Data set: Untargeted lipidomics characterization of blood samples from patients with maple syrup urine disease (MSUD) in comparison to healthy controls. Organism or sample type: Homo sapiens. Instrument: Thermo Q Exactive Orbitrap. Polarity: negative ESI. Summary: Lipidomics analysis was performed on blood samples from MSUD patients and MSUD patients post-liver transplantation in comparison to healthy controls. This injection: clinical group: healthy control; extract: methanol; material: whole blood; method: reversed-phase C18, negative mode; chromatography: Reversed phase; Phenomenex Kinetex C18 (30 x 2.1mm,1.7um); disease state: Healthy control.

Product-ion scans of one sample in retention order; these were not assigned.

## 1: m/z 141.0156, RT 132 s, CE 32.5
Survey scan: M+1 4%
Mass:
59.0122
norm. int.:
100.0

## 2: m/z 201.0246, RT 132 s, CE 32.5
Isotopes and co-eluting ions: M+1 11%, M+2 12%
Mass:
201.0250; 199.2063; 159.0141; 157.9537; 157.0347; 87.0073; 72.9031; 59.0122
norm. int.:
22.4; 1.5; 3.3; 1.2; 6.3; 4.1; 1.2; 100.0

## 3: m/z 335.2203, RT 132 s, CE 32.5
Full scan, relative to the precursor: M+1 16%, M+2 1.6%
Mass:
335.2218; 298.9174; 253.2170; 89.9031; 59.0123
norm. int.:
6.3; 3.7; 100.0; 3.1; 18.5

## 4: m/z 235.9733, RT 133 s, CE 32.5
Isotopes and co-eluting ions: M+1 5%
Mass:
208.9507; 191.9827; 132.0473; 103.1284; 92.9806; 79.9381; 63.9607; 59.0123; 55.9670
norm. int.:
3.4; 6.3; 4.2; 2.8; 3.0; 3.8; 3.6; 100.0; 3.3

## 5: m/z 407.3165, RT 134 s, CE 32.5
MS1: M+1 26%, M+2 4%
Mass:
407.3185; 389.2545; 325.1822; 208.9575; 139.0387; 124.0150; 95.0485; 93.0515
norm. int.:
1.4; 1.7; 1.6; 1.2; 100.0; 2.6; 11.4; 1.0

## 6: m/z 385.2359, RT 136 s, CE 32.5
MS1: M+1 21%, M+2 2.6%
Mass:
303.2329; 259.2427; 205.1956; 120.9616; 102.1167; 64.9133; 59.0122
norm. int.:
100.0; 16.1; 8.5; 6.4; 5.7; 4.8; 27.4

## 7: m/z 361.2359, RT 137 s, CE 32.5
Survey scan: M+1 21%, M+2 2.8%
Mass:
361.2350; 279.2328; 59.0123
norm. int.:
3.8; 100.0; 16.3

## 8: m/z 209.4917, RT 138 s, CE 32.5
Mass:
161.7527; 160.7732; 142.4968; 119.3136; 96.8765; 91.5663; 86.0006; 81.7570; 64.2382
norm. int.:
21.6; 21.9; 21.1; 20.1; 20.9; 100.0; 19.3; 20.8; 20.4

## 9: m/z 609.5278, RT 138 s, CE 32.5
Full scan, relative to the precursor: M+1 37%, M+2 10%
Mass:
481.4908; 365.9731; 349.1272; 279.2328; 92.9321
norm. int.:
2.2; 2.2; 2.2; 100.0; 2.0

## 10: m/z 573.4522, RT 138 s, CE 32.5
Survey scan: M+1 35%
Mass:
573.4562; 545.1117; 501.6299; 148.6128; 91.5689; 91.5638; 75.2928; 72.6248; 63.5840; 60.9427
norm. int.:
100.0; 18.9; 18.4; 23.0; 26.1; 24.8; 15.1; 15.7; 16.0; 15.6

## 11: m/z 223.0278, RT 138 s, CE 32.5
Mass:
223.0277; 210.9878; 149.0082; 141.0154; 74.9894; 59.0123; 57.9134
norm. int.:
100.0; 2.2; 2.6; 2.5; 3.3; 20.0; 1.8

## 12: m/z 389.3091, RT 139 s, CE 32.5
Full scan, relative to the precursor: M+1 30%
Mass:
345.2818; 187.0154; 173.7867; 104.0059; 59.0775; 59.0122
norm. int.:
1.6; 1.5; 1.4; 1.2; 1.2; 100.0

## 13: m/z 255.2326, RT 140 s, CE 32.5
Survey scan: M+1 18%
Mass:
255.2328
norm. int.:
100.0

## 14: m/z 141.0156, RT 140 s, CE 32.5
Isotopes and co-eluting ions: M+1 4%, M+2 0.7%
Mass:
59.0122
norm. int.:
100.0

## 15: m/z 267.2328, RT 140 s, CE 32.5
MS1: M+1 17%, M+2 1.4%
Mass:
267.2328; 91.5646
norm. int.:
100.0; 1.1

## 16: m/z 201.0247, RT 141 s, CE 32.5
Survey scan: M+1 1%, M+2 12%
Mass:
201.0246; 170.1744; 159.0137; 157.0343; 143.1067; 106.0943; 103.0022; 89.9951; 87.0072; 59.0122
norm. int.:
18.1; 1.3; 2.3; 9.0; 1.3; 1.2; 1.4; 1.4; 3.5; 100.0

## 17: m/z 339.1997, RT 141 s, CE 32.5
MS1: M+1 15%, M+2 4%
Mass:
339.1996; 336.1154; 260.2972; 183.0112; 168.9348; 156.1156; 154.0706
norm. int.:
100.0; 1.6; 1.8; 9.7; 1.7; 1.6; 1.6

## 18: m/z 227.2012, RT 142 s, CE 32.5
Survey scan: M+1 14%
Mass:
227.2012; 223.9024
norm. int.:
100.0; 2.3

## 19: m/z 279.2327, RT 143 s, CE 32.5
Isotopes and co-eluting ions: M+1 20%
Mass:
279.2327; 59.0121
norm. int.:
100.0; 0.7

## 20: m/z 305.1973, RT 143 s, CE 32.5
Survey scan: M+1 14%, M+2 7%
Mass:
305.1973; 293.9326; 289.1653; 270.2074; 239.2230; 219.0873; 141.0156; 120.1614; 59.0123; 56.9549
norm. int.:
97.2; 7.3; 55.7; 7.9; 7.1; 100.0; 18.1; 6.8; 32.9; 6.4

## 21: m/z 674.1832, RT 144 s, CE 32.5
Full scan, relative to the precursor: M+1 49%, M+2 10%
Mass:
602.1583; 570.1724; 511.1602; 408.6785; 398.8896; 139.0760
norm. int.:
100.0; 50.1; 66.2; 22.6; 21.2; 23.6

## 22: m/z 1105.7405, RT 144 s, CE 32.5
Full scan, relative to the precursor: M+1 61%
Mass:
1060.8845; 694.2614; 508.3407; 283.2641; 248.1019; 242.0797; 224.0682; 168.0414; 152.9945; 78.9577
norm. int.:
2.0; 1.5; 66.5; 100.0; 1.6; 2.5; 9.0; 2.2; 2.6; 2.1

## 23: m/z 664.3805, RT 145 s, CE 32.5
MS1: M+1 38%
Mass:
598.1817; 282.1565; 257.9163; 141.0154; 59.0122
norm. int.:
9.8; 8.8; 9.0; 92.8; 100.0

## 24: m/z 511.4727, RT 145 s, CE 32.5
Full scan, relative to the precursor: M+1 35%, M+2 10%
Mass:
255.2327
norm. int.:
100.0

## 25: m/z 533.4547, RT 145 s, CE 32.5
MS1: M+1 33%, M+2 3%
Mass:
533.4550; 255.2327; 59.0122
norm. int.:
8.2; 100.0; 1.4

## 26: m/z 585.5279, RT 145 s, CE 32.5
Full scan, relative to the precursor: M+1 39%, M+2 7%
Mass:
511.3496; 286.2729; 285.2707; 284.2682; 283.2638; 255.2327; 61.9867; 59.0122
norm. int.:
1.2; 2.0; 3.2; 5.8; 1.4; 100.0; 4.9; 1.7

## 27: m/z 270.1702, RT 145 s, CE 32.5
Mass:
110.8759; 83.0751; 71.0253
norm. int.:
100.0; 80.1; 68.9

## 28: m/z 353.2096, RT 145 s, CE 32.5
Mass:
353.2068; 255.2327; 194.9028; 65.0360; 59.0123
norm. int.:
4.5; 100.0; 3.3; 2.7; 17.7

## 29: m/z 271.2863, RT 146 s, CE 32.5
Mass:
271.2863; 176.2488; 134.6904; 97.0193; 91.5655; 71.2116; 62.3365; 61.5811
norm. int.:
100.0; 3.0; 3.1; 2.6; 3.2; 2.8; 2.5; 2.4

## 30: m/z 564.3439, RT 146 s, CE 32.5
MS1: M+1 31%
Mass:
564.3425; 247.2137; 206.7609; 170.1194; 100.8852
norm. int.:
100.0; 19.3; 20.5; 19.3; 17.4

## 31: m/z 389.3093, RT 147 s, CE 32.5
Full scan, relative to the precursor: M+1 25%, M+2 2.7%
Mass:
91.5660; 59.0122
norm. int.:
4.4; 100.0

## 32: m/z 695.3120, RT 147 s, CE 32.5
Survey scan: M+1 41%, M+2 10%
Mass:
695.3134; 78.9575; 59.0122
norm. int.:
10.8; 3.3; 100.0

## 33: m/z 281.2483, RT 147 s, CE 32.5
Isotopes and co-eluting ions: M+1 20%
Mass:
281.3127; 281.2997; 281.2483; 281.1837
norm. int.:
0.7; 0.6; 100.0; 0.7

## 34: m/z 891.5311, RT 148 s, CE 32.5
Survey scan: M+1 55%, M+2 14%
Mass:
891.5336; 871.3633; 732.6913; 729.0409; 585.8932; 469.2193; 449.5237; 311.9979; 255.2325; 110.0112
norm. int.:
4.8; 3.8; 3.1; 3.5; 3.3; 3.4; 3.6; 3.0; 100.0; 2.9

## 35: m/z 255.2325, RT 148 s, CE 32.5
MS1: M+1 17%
Mass:
255.2327; 148.9425
norm. int.:
100.0; 0.5

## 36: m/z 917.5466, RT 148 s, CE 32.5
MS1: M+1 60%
Mass:
917.5505; 281.2484
norm. int.:
2.3; 100.0

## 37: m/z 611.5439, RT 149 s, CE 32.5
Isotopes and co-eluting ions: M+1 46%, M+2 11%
Mass:
590.2372; 281.2485
norm. int.:
1.0; 100.0

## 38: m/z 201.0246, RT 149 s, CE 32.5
Mass:
201.0247; 159.0141; 157.0344; 102.8843; 87.0072; 83.1003; 59.0122; 57.0849
norm. int.:
18.4; 3.2; 7.2; 1.8; 3.7; 1.4; 100.0; 1.8

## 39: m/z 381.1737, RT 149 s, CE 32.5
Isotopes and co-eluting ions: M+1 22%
Mass:
381.1740; 369.1732; 338.2193; 281.2479; 228.2036; 116.9271; 115.9193; 100.9321; 99.9243; 84.9369
norm. int.:
71.5; 4.2; 4.1; 10.8; 4.2; 100.0; 24.8; 14.0; 62.4; 8.2

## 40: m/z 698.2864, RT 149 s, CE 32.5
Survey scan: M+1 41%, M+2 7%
Mass:
327.0793; 300.7408; 230.1481; 63.0265; 61.9868; 59.0121
norm. int.:
4.9; 4.2; 4.5; 3.7; 100.0; 6.2

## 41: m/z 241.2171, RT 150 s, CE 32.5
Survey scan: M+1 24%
Mass:
241.2170; 225.0251
norm. int.:
100.0; 10.7

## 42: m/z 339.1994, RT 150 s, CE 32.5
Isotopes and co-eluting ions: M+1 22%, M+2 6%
Mass:
339.1996; 183.0112; 163.1118; 146.0095; 129.8839
norm. int.:
100.0; 11.0; 11.2; 1.8; 1.7

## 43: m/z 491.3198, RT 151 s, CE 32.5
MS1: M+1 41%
Mass:
491.3202; 96.9588; 51.9015; 51.0677
norm. int.:
100.0; 15.3; 5.3; 5.2

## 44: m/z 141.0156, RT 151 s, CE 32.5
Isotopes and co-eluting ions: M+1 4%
Mass:
91.5651; 59.0123
norm. int.:
1.6; 100.0

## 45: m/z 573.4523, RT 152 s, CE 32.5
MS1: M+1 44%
Mass:
573.4525; 555.4390; 328.6834; 223.1344; 117.0333
norm. int.:
100.0; 16.7; 9.0; 16.4; 7.6

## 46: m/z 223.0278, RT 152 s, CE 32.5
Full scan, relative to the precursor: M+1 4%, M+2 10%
Mass:
223.0281; 149.0079; 141.0159; 120.1124; 59.0123
norm. int.:
100.0; 5.6; 6.6; 5.2; 46.5

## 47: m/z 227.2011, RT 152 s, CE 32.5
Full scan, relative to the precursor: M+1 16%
Mass:
227.2012; 173.8754; 59.0121
norm. int.:
100.0; 3.2; 2.4

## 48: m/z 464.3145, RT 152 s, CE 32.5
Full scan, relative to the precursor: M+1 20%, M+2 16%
Mass:
464.3145; 403.2613; 267.2693; 265.2529; 196.0373; 166.0253; 152.9948; 140.0105; 121.9999; 78.9574
norm. int.:
100.0; 6.7; 58.6; 3.3; 88.5; 1.9; 5.7; 60.5; 4.0; 94.7

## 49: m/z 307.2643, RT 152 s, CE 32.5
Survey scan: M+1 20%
Mass:
307.2643; 76.8164
norm. int.:
100.0; 1.0

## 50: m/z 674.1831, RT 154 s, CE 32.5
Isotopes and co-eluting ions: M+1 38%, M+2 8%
Mass:
602.1653; 511.2546; 511.1628; 447.7096; 401.7913; 357.6957; 276.7337; 80.0762
norm. int.:
100.0; 18.0; 28.9; 17.0; 18.1; 19.6; 18.0; 17.8

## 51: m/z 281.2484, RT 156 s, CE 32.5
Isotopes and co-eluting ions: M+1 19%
Mass:
281.2484
norm. int.:
100.0

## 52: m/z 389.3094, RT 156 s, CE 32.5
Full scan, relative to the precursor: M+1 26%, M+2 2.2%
Mass:
59.0123
norm. int.:
100.0

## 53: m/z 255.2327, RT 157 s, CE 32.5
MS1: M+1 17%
Mass:
255.2883; 255.2327
norm. int.:
0.5; 100.0

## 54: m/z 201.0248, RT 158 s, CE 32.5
Mass:
201.0246; 159.0142; 157.0345; 113.0595; 99.9245; 87.0072; 59.0123
norm. int.:
21.7; 4.0; 7.4; 3.3; 1.5; 4.6; 100.0

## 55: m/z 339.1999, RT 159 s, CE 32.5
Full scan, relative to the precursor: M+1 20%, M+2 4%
Mass:
339.1999; 183.0107; 79.0789; 66.9163; 57.0789; 53.9719
norm. int.:
100.0; 9.2; 1.5; 1.3; 1.5; 1.3

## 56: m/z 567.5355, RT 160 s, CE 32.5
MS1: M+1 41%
Mass:
283.2641; 91.5666
norm. int.:
100.0; 1.8

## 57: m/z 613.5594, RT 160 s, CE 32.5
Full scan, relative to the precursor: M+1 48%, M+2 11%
Mass:
283.2641; 91.5664
norm. int.:
100.0; 3.4

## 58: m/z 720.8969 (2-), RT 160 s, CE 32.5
Mass:
860.6074; 720.8995; 581.1837; 493.1736; 400.4684; 290.0879; 280.2654; 170.0446; 113.0230; 101.0230
norm. int.:
11.2; 14.0; 33.4; 10.5; 10.2; 100.0; 11.6; 11.0; 20.0; 12.1

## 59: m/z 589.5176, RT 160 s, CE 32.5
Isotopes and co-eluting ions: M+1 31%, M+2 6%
Mass:
589.5192; 283.2641
norm. int.:
9.4; 100.0

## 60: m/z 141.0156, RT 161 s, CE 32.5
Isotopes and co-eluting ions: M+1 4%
Mass:
59.0122
norm. int.:
100.0

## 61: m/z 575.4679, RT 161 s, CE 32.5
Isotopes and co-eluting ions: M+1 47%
Mass:
575.4708; 557.4575; 513.4676; 499.5100; 203.9245
norm. int.:
100.0; 38.9; 19.5; 16.7; 14.0

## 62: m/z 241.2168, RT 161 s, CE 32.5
Mass:
241.2169; 225.0257
norm. int.:
100.0; 7.8

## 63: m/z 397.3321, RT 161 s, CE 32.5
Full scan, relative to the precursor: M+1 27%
Mass:
227.2010; 187.1338; 130.9773; 109.9676; 83.0489
norm. int.:
100.0; 75.2; 26.2; 27.4; 26.9

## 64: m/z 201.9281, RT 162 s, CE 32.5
Mass:
158.0366; 68.0967; 60.0156; 59.0123
norm. int.:
10.8; 7.3; 13.5; 100.0

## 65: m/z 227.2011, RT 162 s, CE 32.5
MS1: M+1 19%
Mass:
227.2011; 176.8715; 80.9695
norm. int.:
100.0; 2.9; 2.7

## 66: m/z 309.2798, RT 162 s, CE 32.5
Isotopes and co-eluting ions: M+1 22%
Mass:
309.3536; 309.2799
norm. int.:
0.8; 100.0

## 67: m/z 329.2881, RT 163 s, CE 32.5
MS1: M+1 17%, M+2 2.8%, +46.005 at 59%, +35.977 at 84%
Mass:
329.2881; 313.2583; 312.3807; 311.2782; 283.2364; 259.8201; 204.8451; 181.2124; 74.9890
norm. int.:
100.0; 6.8; 3.9; 7.7; 4.5; 4.5; 3.9; 4.2; 13.4

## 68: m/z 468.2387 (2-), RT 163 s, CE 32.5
Mass:
408.2649; 390.2582; 303.2331; 259.2410; 255.2325; 241.0116; 223.0003; 152.9946; 96.9680; 78.9575
norm. int.:
13.7; 13.7; 44.5; 7.6; 59.7; 59.6; 14.3; 24.9; 53.7; 100.0

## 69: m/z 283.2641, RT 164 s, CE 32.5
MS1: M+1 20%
Mass:
283.2641
norm. int.:
100.0

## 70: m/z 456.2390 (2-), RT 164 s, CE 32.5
Mass:
280.2382; 279.2325; 256.2368; 255.2332; 241.0114; 222.9999; 152.9949; 96.9680; 91.5679; 78.9574
norm. int.:
14.3; 100.0; 16.3; 87.7; 80.3; 16.6; 28.9; 63.3; 20.9; 81.2

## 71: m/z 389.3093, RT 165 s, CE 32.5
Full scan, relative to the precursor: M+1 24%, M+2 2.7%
Mass:
59.0122
norm. int.:
100.0

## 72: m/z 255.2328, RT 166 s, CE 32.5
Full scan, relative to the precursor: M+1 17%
Mass:
255.2880; 255.2327; 255.1764
norm. int.:
0.7; 100.0; 0.5

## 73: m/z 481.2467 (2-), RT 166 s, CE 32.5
Mass:
644.0706; 395.0155; 303.2326; 281.2480; 241.0104; 223.0005; 152.9944; 143.2128; 96.9680; 78.9574
norm. int.:
12.9; 13.7; 46.0; 69.3; 69.4; 12.5; 40.6; 15.0; 69.5; 100.0

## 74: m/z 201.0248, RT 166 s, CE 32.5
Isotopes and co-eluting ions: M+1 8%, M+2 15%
Mass:
201.0249; 159.0139; 157.0345; 104.1361; 87.0071; 59.0123
norm. int.:
18.6; 3.8; 7.8; 1.6; 7.6; 100.0

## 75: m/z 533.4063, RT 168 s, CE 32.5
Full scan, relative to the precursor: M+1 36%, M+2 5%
Mass:
473.3868; 457.3527; 387.2770; 219.0873; 66.9698; 59.0122
norm. int.:
54.2; 14.3; 10.2; 19.5; 6.7; 100.0

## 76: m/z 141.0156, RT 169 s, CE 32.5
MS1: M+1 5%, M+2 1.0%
Mass:
99.0051; 91.5690; 59.0122
norm. int.:
1.2; 1.0; 100.0

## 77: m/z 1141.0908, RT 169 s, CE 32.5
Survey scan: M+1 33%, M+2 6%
Mass:
1099.5417; 950.9337; 910.5052; 891.3975; 189.0760; 171.0653; 159.1781; 143.0701; 127.0751; 92.0038
norm. int.:
3.2; 3.5; 3.5; 3.1; 51.0; 100.0; 3.2; 6.3; 50.1; 3.6

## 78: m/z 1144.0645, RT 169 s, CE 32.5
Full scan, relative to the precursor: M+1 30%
Mass:
1060.2780; 1000.2536; 259.0302; 158.5686; 125.2939; 91.5666; 91.2072
norm. int.:
98.5; 90.0; 100.0; 87.7; 91.2; 99.8; 83.8

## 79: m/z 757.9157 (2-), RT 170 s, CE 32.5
Mass:
835.2844; 674.2380; 673.2301; 572.1816; 438.1422; 290.0878; 283.2647; 280.2651; 161.0443; 113.0231
norm. int.:
84.2; 17.5; 97.0; 30.7; 40.0; 80.9; 15.6; 28.3; 27.6; 100.0

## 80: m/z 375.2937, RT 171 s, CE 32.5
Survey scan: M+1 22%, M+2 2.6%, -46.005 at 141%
Mass:
256.1848; 142.9171; 105.0878; 91.5685; 90.7351; 81.3830; 80.7429; 66.2885; 55.2335; 55.1051
norm. int.:
62.7; 60.4; 59.7; 100.0; 57.7; 55.0; 53.5; 54.6; 61.7; 44.9

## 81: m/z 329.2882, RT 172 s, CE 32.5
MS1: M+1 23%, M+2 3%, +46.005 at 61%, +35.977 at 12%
Mass:
329.2883; 326.9574; 313.2560; 311.2755; 295.2491; 271.7766; 217.0534; 92.9999; 74.9890
norm. int.:
100.0; 2.5; 4.8; 12.5; 3.3; 3.2; 2.4; 4.1; 10.2

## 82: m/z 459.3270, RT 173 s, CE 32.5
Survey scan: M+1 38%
Mass:
459.3271; 340.7007; 232.9805; 139.9734; 53.0600; 51.0374; 51.0352
norm. int.:
100.0; 2.2; 1.8; 1.7; 1.4; 4.4; 2.1

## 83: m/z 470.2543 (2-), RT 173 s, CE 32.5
Mass:
283.2651; 280.2357; 279.2329; 241.0119; 153.9063; 152.9944; 96.9681; 91.5644; 88.3884; 78.9574
norm. int.:
54.2; 15.8; 100.0; 57.4; 10.9; 25.5; 49.1; 10.9; 10.6; 84.4

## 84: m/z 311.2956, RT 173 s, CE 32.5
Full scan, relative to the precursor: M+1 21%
Mass:
311.2955; 183.0108
norm. int.:
100.0; 4.7

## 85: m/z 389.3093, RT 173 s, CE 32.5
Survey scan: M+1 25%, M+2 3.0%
Mass:
59.0122
norm. int.:
100.0

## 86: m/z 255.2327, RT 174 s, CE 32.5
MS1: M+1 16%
Mass:
255.2878; 255.2326; 255.1900; 255.1764
norm. int.:
0.7; 100.0; 0.7; 0.5

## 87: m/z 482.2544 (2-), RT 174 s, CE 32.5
Mass:
304.2362; 303.2329; 284.2686; 283.2640; 241.0117; 223.0009; 204.9905; 152.9943; 96.9681; 78.9574
norm. int.:
7.2; 52.8; 6.5; 67.4; 77.3; 9.7; 7.8; 33.7; 69.2; 100.0

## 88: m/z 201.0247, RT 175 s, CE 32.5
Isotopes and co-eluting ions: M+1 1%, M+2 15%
Mass:
201.0248; 192.9696; 159.0137; 157.0345; 113.0593; 87.0073; 81.0465; 59.0123
norm. int.:
21.3; 1.6; 3.7; 6.7; 2.8; 8.7; 1.4; 100.0

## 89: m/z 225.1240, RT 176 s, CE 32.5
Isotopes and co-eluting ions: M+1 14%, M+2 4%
Mass:
225.1241; 182.1175
norm. int.:
100.0; 32.0

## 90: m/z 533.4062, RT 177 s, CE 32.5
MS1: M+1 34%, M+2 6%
Mass:
473.3855; 457.3553; 387.2747; 219.0871; 62.9890; 59.0122
norm. int.:
46.9; 8.9; 9.4; 14.6; 1.6; 100.0

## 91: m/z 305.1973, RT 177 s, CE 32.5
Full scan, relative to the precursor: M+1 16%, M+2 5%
Mass:
305.1972; 289.1657; 219.0870; 141.0155; 100.0485; 79.0715; 59.0122
norm. int.:
100.0; 52.2; 96.1; 16.5; 7.2; 7.1; 18.4

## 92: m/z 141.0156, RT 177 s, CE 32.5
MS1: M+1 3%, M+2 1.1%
Mass:
59.0123
norm. int.:
100.0

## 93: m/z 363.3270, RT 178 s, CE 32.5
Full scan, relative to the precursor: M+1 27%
Mass:
363.3272; 244.9622; 207.5461; 187.9576; 118.6666; 104.2527; 91.5692; 60.6530; 54.2228
norm. int.:
100.0; 6.7; 5.8; 6.1; 5.7; 5.9; 5.8; 5.5; 4.4

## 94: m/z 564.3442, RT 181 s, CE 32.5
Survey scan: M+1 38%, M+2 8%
Mass:
564.3442; 434.2522; 346.1760; 209.2550; 143.8240; 118.0255; 85.0027; 76.9007; 59.0238
norm. int.:
100.0; 0.8; 0.8; 0.7; 0.6; 0.6; 2.4; 0.5; 0.5

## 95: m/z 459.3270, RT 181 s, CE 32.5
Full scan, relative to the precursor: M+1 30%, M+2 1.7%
Mass:
459.3268; 186.2025; 149.1692; 84.0680; 51.0375; 51.0354
norm. int.:
100.0; 1.4; 1.3; 1.3; 4.9; 2.6

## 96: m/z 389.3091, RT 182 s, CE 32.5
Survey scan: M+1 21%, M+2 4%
Mass:
172.1138; 99.8883; 88.0149; 59.0123
norm. int.:
1.9; 1.5; 1.6; 100.0

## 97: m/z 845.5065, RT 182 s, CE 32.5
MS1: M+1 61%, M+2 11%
Mass:
628.7507; 592.4134; 417.1577; 198.9815; 149.0133; 61.9867
norm. int.:
6.0; 5.5; 4.9; 4.9; 5.1; 100.0

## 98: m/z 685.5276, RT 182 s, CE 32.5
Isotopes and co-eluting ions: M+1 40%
Mass:
546.1281; 168.0424; 88.9510; 82.9132; 78.9574
norm. int.:
16.8; 70.3; 12.9; 12.7; 100.0

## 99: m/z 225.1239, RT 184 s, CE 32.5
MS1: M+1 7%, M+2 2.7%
Mass:
225.1244; 182.1173; 157.1658
norm. int.:
100.0; 39.1; 3.0

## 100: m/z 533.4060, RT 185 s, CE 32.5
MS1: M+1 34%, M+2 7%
Mass:
473.3852; 457.3524; 387.2767; 219.0871; 214.7886; 59.0123
norm. int.:
44.9; 9.5; 9.3; 15.2; 1.4; 100.0
